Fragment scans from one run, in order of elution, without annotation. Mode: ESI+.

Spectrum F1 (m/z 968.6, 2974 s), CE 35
m/e | Int.
---: | ---:
457.4 | 6.1
497.4 | 5.7
657.3 | 9.1
659.4 | 62.1
675.3 | 9.3
676.5 | 6.3
685.4 | 9.2
711.4 | 18.2
713.5 | 22.6
714.4 | 5.7
742.5 | 7.7
805.4 | 9.6
807.6 | 9.2
809.7 | 8.3
853.6 | 14.3
854.6 | 12.4
864.3 | 7.2
876.4 | 4.9
881.5 | 16.1
882.7 | 7.1
883.6 | 100.0
950.6 | 9.5

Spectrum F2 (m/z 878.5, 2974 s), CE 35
m/e | Int.
---: | ---:
309.3 | 20.3
519.3 | 19.6
520.1 | 23.5
521.2 | 18.4
550.4 | 18.0
551.3 | 29.1
552.3 | 21.8
554.4 | 24.2
567.5 | 39.3
581.3 | 38.1
595.3 | 68.3
597.3 | 28.2
598.4 | 37.3
599.4 | 24.5
623.7 | 34.9
653.6 | 20.1
693.5 | 25.6
707.5 | 18.4
810.4 | 43.4
819.4 | 100.0
846.4 | 60.6
860.3 | 60.1

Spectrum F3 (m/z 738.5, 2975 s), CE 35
m/e | Int.
---: | ---:
425.4 | 12.7
438.1 | 12.4
446.2 | 16.4
457.3 | 39.7
459.2 | 67.0
460.2 | 23.5
482.5 | 16.9
500.7 | 20.6
541.4 | 24.1
597.4 | 100.0
608.3 | 19.2
618.7 | 13.7
626.0 | 27.0
626.6 | 16.5
636.2 | 27.2
657.5 | 14.0
665.2 | 15.9
680.4 | 18.6
687.0 | 14.2
719.7 | 23.3
720.6 | 15.6
721.3 | 23.6

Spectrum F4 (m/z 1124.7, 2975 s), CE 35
m/e | Int.
---: | ---:
994.6 | 3.6
995.5 | 7.8
1038.6 | 4.4
1065.8 | 44.7
1066.6 | 100.0
1096.6 | 3.6
1105.8 | 10.6
1106.6 | 25.6

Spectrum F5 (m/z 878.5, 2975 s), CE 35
m/e | Int.
---: | ---:
375.1 | 30.3
519.4 | 19.2
537.3 | 27.1
567.5 | 30.9
569.1 | 27.3
575.4 | 17.1
598.1 | 24.5
599.7 | 31.1
622.4 | 20.6
664.4 | 29.7
715.9 | 28.5
743.3 | 25.4
795.2 | 22.6
804.9 | 17.5
810.4 | 100.0
819.4 | 77.8
820.7 | 39.6
828.6 | 29.1
834.5 | 28.5
846.2 | 15.8
860.3 | 44.1
861.5 | 18.9

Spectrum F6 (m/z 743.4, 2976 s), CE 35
m/e | Int.
---: | ---:
465.2 | 100.0
519.3 | 87.3

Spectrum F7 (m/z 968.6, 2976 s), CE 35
m/e | Int.
---: | ---:
385.4 | 4.5
659.2 | 27.5
675.3 | 4.5
685.4 | 6.1
686.7 | 4.9
689.3 | 3.9
706.0 | 3.8
712.3 | 4.5
713.3 | 12.1
742.3 | 4.3
800.5 | 5.0
806.5 | 4.9
807.6 | 5.6
824.5 | 3.9
852.4 | 6.0
853.5 | 16.2
854.6 | 7.2
881.4 | 8.2
883.4 | 100.0
896.5 | 5.0
922.4 | 6.6
950.3 | 7.7

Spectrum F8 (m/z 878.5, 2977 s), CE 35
m/e | Int.
---: | ---:
519.2 | 28.7
551.3 | 73.9
553.4 | 25.0
554.2 | 35.3
559.3 | 27.1
567.4 | 81.4
568.3 | 24.9
581.4 | 24.0
586.4 | 41.5
596.2 | 30.2
599.4 | 27.2
695.5 | 57.6
747.9 | 37.8
765.4 | 21.5
779.9 | 26.4
792.4 | 26.8
819.4 | 100.0
820.4 | 26.5
829.8 | 26.8
847.5 | 28.8
849.7 | 21.9
860.7 | 29.8

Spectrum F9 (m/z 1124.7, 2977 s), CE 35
m/e | Int.
---: | ---:
995.5 | 7.4
1038.8 | 3.6
1065.8 | 20.9
1066.6 | 100.0
1096.7 | 3.8
1106.6 | 30.8

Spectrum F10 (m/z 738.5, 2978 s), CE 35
m/e | Int.
---: | ---:
314.3 | 88.7
320.3 | 29.1
420.5 | 34.7
438.2 | 25.5
445.4 | 40.4
457.4 | 92.7
458.7 | 61.8
459.4 | 40.4
473.4 | 37.2
474.1 | 71.1
482.3 | 36.2
488.7 | 32.4
500.3 | 65.1
597.5 | 100.0
622.1 | 26.9
636.9 | 43.2
646.4 | 34.6
656.9 | 28.7
692.0 | 35.4
693.3 | 38.0
702.4 | 65.7
720.7 | 31.6

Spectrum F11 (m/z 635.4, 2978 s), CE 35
m/e | Int.
---: | ---:
287.2 | 20.2
315.1 | 100.0
343.3 | 57.4
371.2 | 72.1

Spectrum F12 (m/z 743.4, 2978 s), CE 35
m/e | Int.
---: | ---:
465.1 | 100.0
519.3 | 74.1

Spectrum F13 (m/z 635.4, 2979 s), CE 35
m/e | Int.
---: | ---:
287.2 | 22.0
315.2 | 100.0
343.2 | 56.1
371.3 | 80.1

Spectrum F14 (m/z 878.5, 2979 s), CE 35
m/e | Int.
---: | ---:
367.4 | 19.3
529.9 | 20.3
551.3 | 63.7
552.4 | 17.6
553.3 | 30.0
565.3 | 25.5
567.3 | 39.2
597.6 | 26.5
613.4 | 20.9
621.5 | 19.9
661.1 | 18.1
695.6 | 49.4
706.4 | 15.7
707.5 | 33.3
708.4 | 53.6
743.7 | 16.6
819.4 | 100.0
828.7 | 29.8
832.9 | 21.1
845.0 | 15.6
845.7 | 30.2
860.5 | 22.1

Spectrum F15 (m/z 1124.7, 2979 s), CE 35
m/e | Int.
---: | ---:
995.6 | 6.5
1038.7 | 4.1
1065.7 | 18.5
1066.6 | 100.0
1096.5 | 4.3
1105.9 | 3.9
1106.7 | 23.8

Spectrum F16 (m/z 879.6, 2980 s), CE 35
m/e | Int.
---: | ---:
361.4 | 5.3
435.9 | 5.5
523.5 | 5.4
553.2 | 18.5
557.0 | 7.9
567.3 | 13.2
592.0 | 8.7
652.5 | 5.5
663.4 | 9.2
717.9 | 8.5
753.3 | 15.7
761.7 | 7.1
767.7 | 12.7
779.4 | 11.3
791.4 | 100.0
805.4 | 4.9
820.2 | 32.9
833.3 | 5.9
847.5 | 23.1
852.3 | 4.8
860.8 | 4.8
861.5 | 13.1

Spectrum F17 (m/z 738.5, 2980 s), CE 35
m/e | Int.
---: | ---:
309.3 | 24.5
418.0 | 17.8
431.4 | 34.6
455.6 | 32.1
456.3 | 64.7
457.8 | 33.4
459.2 | 44.8
460.3 | 46.0
488.9 | 19.5
559.3 | 19.0
561.1 | 21.2
576.9 | 25.7
597.5 | 81.3
602.3 | 28.0
626.3 | 29.9
640.1 | 59.2
669.6 | 33.4
679.3 | 29.2
695.7 | 43.7
703.2 | 59.5
711.3 | 56.4
720.4 | 100.0

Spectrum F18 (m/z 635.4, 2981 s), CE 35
m/e | Int.
---: | ---:
287.2 | 21.4
315.2 | 100.0
343.3 | 53.4
371.2 | 87.0

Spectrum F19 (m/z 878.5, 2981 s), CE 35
m/e | Int.
---: | ---:
537.1 | 15.4
551.4 | 23.2
553.2 | 30.8
583.5 | 20.1
584.9 | 34.2
597.4 | 25.1
600.3 | 24.9
625.8 | 16.0
694.7 | 22.9
695.5 | 16.1
705.5 | 18.0
707.3 | 22.2
716.8 | 20.8
810.2 | 25.6
815.3 | 20.3
819.2 | 100.0
820.4 | 24.4
833.9 | 22.5
845.7 | 18.0
850.5 | 48.7
858.8 | 51.6
860.8 | 15.9

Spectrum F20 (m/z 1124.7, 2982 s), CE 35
m/e | Int.
---: | ---:
994.6 | 5.6
995.7 | 6.9
1038.6 | 4.7
1065.6 | 74.8
1066.6 | 100.0
1096.7 | 3.9
1105.6 | 16.9
1106.6 | 24.7

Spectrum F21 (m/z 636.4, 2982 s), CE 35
m/e | Int.
---: | ---:
287.1 | 21.2
288.2 | 18.6
315.2 | 100.0
316.3 | 75.8
343.2 | 52.2
344.3 | 44.5
371.2 | 76.5
372.3 | 66.3

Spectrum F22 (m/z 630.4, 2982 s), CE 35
m/e | Int.
---: | ---:
262.4 | 24.9
292.4 | 18.8
334.1 | 19.0
396.2 | 19.6
466.2 | 27.0
466.9 | 11.6
469.0 | 23.5
500.4 | 33.6
503.4 | 14.8
516.2 | 48.7
518.3 | 48.6
558.5 | 63.8
570.3 | 27.2
583.4 | 9.5
587.2 | 53.1
588.4 | 47.7
598.2 | 33.8
599.3 | 21.2
600.9 | 10.8
602.3 | 100.0
611.9 | 26.3
612.7 | 12.1

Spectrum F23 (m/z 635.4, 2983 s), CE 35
m/e | Int.
---: | ---:
287.3 | 22.7
315.3 | 100.0
343.2 | 53.1
371.2 | 83.8

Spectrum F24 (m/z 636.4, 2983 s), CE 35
m/e | Int.
---: | ---:
287.1 | 22.6
288.2 | 14.1
315.2 | 100.0
316.2 | 63.8
343.2 | 49.0
344.3 | 40.2
371.2 | 83.7
372.2 | 66.2

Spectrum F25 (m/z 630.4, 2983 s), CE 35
m/e | Int.
---: | ---:
179.2 | 20.6
243.2 | 10.4
265.8 | 27.6
337.4 | 26.0
349.3 | 18.1
363.3 | 17.3
388.2 | 8.3
429.4 | 8.3
469.3 | 8.8
498.0 | 12.0
501.3 | 29.6
519.7 | 18.3
523.2 | 28.1
542.3 | 28.0
556.4 | 33.9
557.2 | 9.9
593.3 | 12.2
598.1 | 81.3
599.1 | 21.2
602.2 | 100.0
611.6 | 9.1
612.6 | 22.5

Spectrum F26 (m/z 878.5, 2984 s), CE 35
m/e | Int.
---: | ---:
458.4 | 25.4
520.3 | 47.3
537.3 | 22.6
548.3 | 11.8
549.4 | 17.3
565.1 | 14.8
567.4 | 17.5
585.5 | 12.5
595.3 | 15.5
596.5 | 14.4
598.0 | 30.2
598.8 | 24.5
681.3 | 18.6
702.3 | 13.5
741.1 | 14.5
805.6 | 22.9
809.5 | 15.0
815.6 | 11.9
819.3 | 100.0
834.0 | 22.2
848.9 | 17.6
860.3 | 26.4

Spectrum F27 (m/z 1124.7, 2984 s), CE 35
m/e | Int.
---: | ---:
995.5 | 6.7
1038.7 | 4.1
1065.7 | 28.3
1066.6 | 100.0
1096.6 | 4.0
1105.9 | 7.6
1106.6 | 22.9

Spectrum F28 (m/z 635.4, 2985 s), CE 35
m/e | Int.
---: | ---:
287.1 | 18.1
315.2 | 100.0
343.2 | 50.8
371.2 | 76.9

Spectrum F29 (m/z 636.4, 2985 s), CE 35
m/e | Int.
---: | ---:
287.1 | 16.7
288.1 | 8.4
315.2 | 100.0
316.2 | 68.8
343.1 | 50.5
344.3 | 30.0
371.1 | 63.6
372.2 | 61.6

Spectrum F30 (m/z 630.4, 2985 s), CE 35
m/e | Int.
---: | ---:
257.5 | 82.8
262.1 | 50.7
356.5 | 36.2
357.4 | 35.8
404.3 | 64.6
409.4 | 33.6
425.3 | 34.6
430.4 | 21.3
467.3 | 20.5
484.5 | 61.3
525.3 | 29.0
555.2 | 36.2
557.1 | 98.6
570.4 | 64.6
587.4 | 25.6
598.1 | 100.0
599.2 | 85.7
600.0 | 22.3
601.9 | 86.9
611.4 | 19.7
612.6 | 80.9
614.3 | 79.1

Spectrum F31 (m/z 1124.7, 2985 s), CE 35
m/e | Int.
---: | ---:
995.6 | 6.4
1038.6 | 3.8
1065.8 | 15.0
1066.6 | 100.0
1096.7 | 3.7
1106.0 | 4.7
1106.6 | 23.4

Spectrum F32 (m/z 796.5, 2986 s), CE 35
m/e | Int.
---: | ---:
269.1 | 4.3
307.3 | 6.2
449.1 | 3.7
477.3 | 8.6
479.0 | 3.5
501.2 | 26.3
505.2 | 100.0
533.2 | 73.1
581.4 | 12.4
583.3 | 15.0
590.9 | 3.5
623.4 | 3.8
635.2 | 9.7
655.3 | 4.6
671.2 | 4.3
697.4 | 4.3
709.4 | 5.3
736.2 | 7.7
743.4 | 12.4
744.9 | 5.5
760.7 | 6.6
778.4 | 12.5

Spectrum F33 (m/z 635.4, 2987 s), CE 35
m/e | Int.
---: | ---:
287.2 | 20.1
315.1 | 100.0
343.3 | 56.5
371.2 | 76.6

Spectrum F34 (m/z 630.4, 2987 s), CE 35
m/e | Int.
---: | ---:
262.3 | 13.2
268.5 | 7.4
346.7 | 10.7
349.4 | 8.6
350.2 | 9.9
375.3 | 37.6
396.3 | 18.7
420.2 | 50.9
444.1 | 21.0
469.4 | 37.9
516.3 | 17.3
527.3 | 17.7
545.7 | 40.0
557.0 | 31.1
563.5 | 9.9
570.4 | 24.3
587.0 | 10.5
593.3 | 26.9
598.6 | 36.8
602.0 | 42.0
612.6 | 100.0
613.4 | 66.2

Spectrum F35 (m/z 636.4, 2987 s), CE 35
m/e | Int.
---: | ---:
287.2 | 21.8
288.2 | 13.6
315.2 | 100.0
316.3 | 90.4
343.1 | 53.7
344.2 | 41.9
371.2 | 73.1
372.2 | 70.5

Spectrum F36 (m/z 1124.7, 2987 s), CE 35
m/e | Int.
---: | ---:
994.7 | 5.5
995.6 | 6.3
1038.7 | 4.1
1065.6 | 67.2
1066.6 | 100.0
1096.6 | 4.1
1105.6 | 15.1
1106.6 | 26.4

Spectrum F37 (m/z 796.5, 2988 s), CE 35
m/e | Int.
---: | ---:
307.4 | 8.2
501.4 | 27.3
505.1 | 100.0
533.3 | 99.3
541.3 | 3.7
565.3 | 5.6
581.4 | 9.6
583.5 | 25.8
599.3 | 4.3
612.3 | 3.3
613.3 | 4.1
635.4 | 7.3
645.2 | 5.0
683.8 | 4.4
684.5 | 3.4
698.4 | 3.6
727.4 | 6.0
743.1 | 4.0
745.0 | 5.2
760.3 | 4.3
777.6 | 4.8
778.4 | 13.4

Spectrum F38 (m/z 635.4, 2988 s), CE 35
m/e | Int.
---: | ---:
287.2 | 17.9
315.2 | 100.0
343.2 | 51.0
371.2 | 70.4

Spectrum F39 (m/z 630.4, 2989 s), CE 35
m/e | Int.
---: | ---:
248.2 | 38.5
261.2 | 18.2
293.4 | 15.1
399.4 | 33.6
404.2 | 6.0
418.1 | 7.2
434.3 | 18.3
453.5 | 12.5
542.3 | 9.1
545.4 | 20.9
551.2 | 18.6
555.4 | 18.3
557.2 | 100.0
559.5 | 17.2
584.3 | 19.9
586.2 | 34.9
587.8 | 21.9
588.6 | 17.8
598.3 | 33.1
602.3 | 6.0
612.4 | 35.2
615.3 | 22.7

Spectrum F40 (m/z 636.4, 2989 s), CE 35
m/e | Int.
---: | ---:
287.2 | 22.3
288.3 | 8.9
315.2 | 100.0
316.2 | 48.4
343.2 | 55.9
344.3 | 26.3
371.2 | 69.8
372.2 | 37.2

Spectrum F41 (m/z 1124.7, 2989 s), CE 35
m/e | Int.
---: | ---:
995.5 | 7.0
1038.6 | 4.2
1065.7 | 14.3
1066.6 | 100.0
1096.7 | 3.6
1106.0 | 3.5
1106.7 | 24.5

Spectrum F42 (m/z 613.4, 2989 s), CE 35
m/e | Int.
---: | ---:
247.3 | 4.3
257.3 | 3.6
265.3 | 12.5
275.3 | 27.1
293.2 | 21.4
321.1 | 21.8
339.3 | 10.4
349.2 | 34.6
367.2 | 7.6
595.3 | 100.0

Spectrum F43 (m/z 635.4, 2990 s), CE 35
m/e | Int.
---: | ---:
287.2 | 14.6
315.2 | 100.0
343.2 | 52.3
371.2 | 72.4

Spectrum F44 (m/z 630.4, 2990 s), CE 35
m/e | Int.
---: | ---:
194.2 | 17.5
266.4 | 18.2
276.7 | 15.6
291.4 | 16.0
293.3 | 16.8
304.3 | 18.2
337.1 | 15.3
390.3 | 15.3
417.2 | 51.6
469.3 | 20.4
516.5 | 35.6
554.1 | 100.0
557.2 | 77.0
558.3 | 76.9
568.0 | 37.8
570.2 | 34.7
575.4 | 21.9
598.2 | 28.4
603.5 | 48.6
611.3 | 41.7
612.2 | 83.2
613.1 | 55.8

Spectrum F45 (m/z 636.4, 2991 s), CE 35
m/e | Int.
---: | ---:
287.1 | 22.7
288.2 | 12.1
315.2 | 100.0
316.2 | 49.2
343.2 | 56.7
344.2 | 29.6
371.2 | 67.2
372.2 | 46.9

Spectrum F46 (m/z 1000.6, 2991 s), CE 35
m/e | Int.
---: | ---:
335.4 | 3.9
381.1 | 3.0
405.1 | 3.7
609.3 | 100.0
627.1 | 73.8
641.4 | 27.7
660.6 | 7.9
742.6 | 4.9
743.4 | 6.2
744.6 | 4.9
770.8 | 3.4
803.3 | 5.7
902.2 | 3.0
941.7 | 4.9
953.3 | 5.6

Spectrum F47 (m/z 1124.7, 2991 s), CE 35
m/e | Int.
---: | ---:
995.5 | 8.5
1038.6 | 5.2
1065.9 | 19.7
1066.6 | 100.0
1096.7 | 3.1
1106.0 | 3.7
1106.6 | 24.5

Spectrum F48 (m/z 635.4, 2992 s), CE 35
m/e | Int.
---: | ---:
287.2 | 26.6
315.2 | 100.0
343.3 | 68.5
371.2 | 83.3

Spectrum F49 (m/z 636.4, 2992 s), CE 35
m/e | Int.
---: | ---:
287.3 | 18.8
288.2 | 12.8
315.2 | 100.0
316.2 | 66.7
343.2 | 53.9
344.1 | 46.4
371.3 | 63.3
372.3 | 63.0

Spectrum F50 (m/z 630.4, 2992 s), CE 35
m/e | Int.
---: | ---:
225.4 | 15.5
265.2 | 9.4
275.0 | 9.0
303.9 | 22.4
336.2 | 24.2
347.4 | 48.8
389.0 | 32.0
444.3 | 9.7
499.1 | 9.3
527.2 | 10.2
530.2 | 10.9
541.6 | 21.3
542.6 | 11.0
557.3 | 100.0
566.2 | 10.9
573.9 | 16.0
584.3 | 23.5
587.3 | 16.3
598.5 | 10.4
599.3 | 10.9
611.1 | 16.7
616.3 | 45.3

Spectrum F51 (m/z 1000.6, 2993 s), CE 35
m/e | Int.
---: | ---:
335.4 | 13.6
349.1 | 9.2
553.5 | 7.0
591.3 | 4.3
609.5 | 100.0
627.3 | 75.7
641.3 | 40.0
659.2 | 10.5
743.4 | 9.9
771.5 | 3.6
880.3 | 6.0
881.5 | 3.1
885.3 | 4.0
941.9 | 4.2
982.1 | 7.9
985.0 | 6.2

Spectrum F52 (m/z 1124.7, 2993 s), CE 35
m/e | Int.
---: | ---:
995.6 | 5.9
1038.6 | 4.2
1065.8 | 37.1
1066.6 | 100.0
1096.6 | 3.8
1105.8 | 7.3
1106.7 | 26.0

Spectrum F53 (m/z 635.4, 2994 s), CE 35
m/e | Int.
---: | ---:
287.2 | 17.7
315.2 | 100.0
343.3 | 60.8
371.3 | 83.8

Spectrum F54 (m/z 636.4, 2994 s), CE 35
m/e | Int.
---: | ---:
287.2 | 21.9
288.3 | 14.8
315.2 | 100.0
316.2 | 57.7
343.2 | 42.3
344.2 | 30.8
371.2 | 62.1
372.2 | 41.3

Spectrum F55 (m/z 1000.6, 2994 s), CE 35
m/e | Int.
---: | ---:
333.4 | 3.2
335.4 | 12.4
381.1 | 3.8
497.4 | 3.3
609.4 | 100.0
626.1 | 10.1
627.4 | 92.1
641.4 | 37.5
659.2 | 15.2
695.4 | 3.5
730.4 | 3.8
733.7 | 4.2
742.8 | 5.4
743.4 | 5.0
744.3 | 6.9
770.8 | 3.1
788.4 | 3.6
941.5 | 6.1
942.7 | 5.2

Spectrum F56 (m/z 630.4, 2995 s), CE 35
m/e | Int.
---: | ---:
177.1 | 11.0
259.3 | 21.7
262.6 | 19.3
288.2 | 31.5
294.8 | 29.8
334.2 | 10.9
348.4 | 47.2
364.9 | 11.0
406.6 | 31.9
484.3 | 20.3
511.0 | 22.2
529.3 | 23.7
557.0 | 38.1
567.2 | 25.2
586.6 | 45.9
587.5 | 34.6
598.3 | 9.0
599.4 | 46.3
601.2 | 21.4
602.2 | 57.2
611.4 | 51.7
612.3 | 100.0

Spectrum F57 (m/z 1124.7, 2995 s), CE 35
m/e | Int.
---: | ---:
995.6 | 7.5
1038.5 | 4.6
1066.5 | 100.0
1096.6 | 3.1
1106.6 | 27.0

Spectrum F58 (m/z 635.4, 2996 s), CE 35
m/e | Int.
---: | ---:
287.2 | 21.6
315.3 | 100.0
343.2 | 59.1
371.2 | 75.2

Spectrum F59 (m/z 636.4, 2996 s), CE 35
m/e | Int.
---: | ---:
287.1 | 18.2
288.2 | 7.7
315.2 | 100.0
316.2 | 41.9
343.2 | 49.5
344.2 | 23.9
371.2 | 62.9
372.2 | 37.2

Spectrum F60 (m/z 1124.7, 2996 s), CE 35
m/e | Int.
---: | ---:
994.6 | 5.2
995.7 | 6.1
1038.6 | 4.0
1065.6 | 72.9
1066.6 | 100.0
1096.7 | 4.3
1105.7 | 20.0
1106.6 | 22.8

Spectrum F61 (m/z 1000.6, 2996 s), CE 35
m/e | Int.
---: | ---:
341.1 | 3.1
371.7 | 3.6
381.3 | 5.5
553.6 | 5.2
582.6 | 3.4
609.4 | 100.0
626.7 | 9.9
627.5 | 44.2
641.4 | 29.6
658.6 | 3.8
659.5 | 10.2
674.5 | 4.8
686.5 | 3.0
717.5 | 3.4
722.3 | 3.6
743.4 | 11.0
744.3 | 4.0
869.6 | 3.5
915.2 | 4.6
926.7 | 3.3
941.7 | 7.9
953.2 | 4.7

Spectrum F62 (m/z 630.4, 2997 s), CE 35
m/e | Int.
---: | ---:
212.2 | 31.8
276.6 | 18.9
322.3 | 47.8
368.3 | 25.3
373.5 | 18.1
374.5 | 17.7
389.0 | 16.1
406.1 | 16.5
407.2 | 31.1
414.9 | 17.9
457.1 | 24.1
484.3 | 13.8
537.7 | 17.5
557.3 | 35.6
558.3 | 26.4
587.4 | 45.6
598.3 | 66.2
599.1 | 27.8
602.1 | 100.0
603.6 | 16.5
611.5 | 67.0
612.4 | 17.5

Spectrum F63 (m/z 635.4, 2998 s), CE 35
m/e | Int.
---: | ---:
287.2 | 25.0
315.2 | 100.0
343.2 | 51.1
371.3 | 87.1

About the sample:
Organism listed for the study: Arabidopsis thaliana
Mass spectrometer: LTQ-FT (Thermo Fisher Scientific)
This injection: isolate: KDRI2022_SE20_AT0001; tissue: leaf; organism: Arabidopsis thaliana; genotype: wild-type
Title: Arabidopsis thaliana leaf metabolite analysis for a software test
Repository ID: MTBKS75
